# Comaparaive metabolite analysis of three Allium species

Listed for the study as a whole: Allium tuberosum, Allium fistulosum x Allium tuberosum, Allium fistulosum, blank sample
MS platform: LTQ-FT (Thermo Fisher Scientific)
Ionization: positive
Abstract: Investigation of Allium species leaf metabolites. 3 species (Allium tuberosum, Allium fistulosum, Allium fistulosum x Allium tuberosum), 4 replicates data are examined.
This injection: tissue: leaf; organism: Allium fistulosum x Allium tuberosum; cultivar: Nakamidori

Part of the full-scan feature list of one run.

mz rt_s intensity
470.114 1067 5.3e4
470.094 1067 2.6e4
470.120 1067 2.3e4
866.142 1067 1.8e4
857.143 1068 3.2e4
421.170 1068 3.0e4
586.083 1070 9.1e4
365.138 1070 3.7e4
376.043 1070 2.7e4
815.224 1072 5.2e4
483.116 1072 4.9e4
482.108 1072 2.5e4
366.212 1072 2.4e4
198.185 1072 1.8e4
440.149 1072 1.7e4
528.171 1072 1.7e4
142.097 1074 4.4e4
648.156 1074 2.7e4
810.449 1076 1.5e4
328.075 1077 5.3e4
306.999 1077 4.3e4
644.237 1077 3.5e4
587.086 1077 1.5e4
572.082 1079 2.2e4
307.562 1079 1.7e4
536.206 1079 1.6e4
738.130 1081 2.6e4
576.195 1081 1.9e4
227.983 1081 1.8e4
619.096 1082 4.5e4
325.113 1082 3.6e4
1069.997 1082 1.7e4
266.233 1084 4.3e4
519.168 1084 2.3e4
546.131 1084 2.1e4
142.097 1088 4.6e4
1119.725 1088 3.3e4
609.258 1088 3.1e4
812.419 1091 1.8e4
811.919 1093 5.0e4
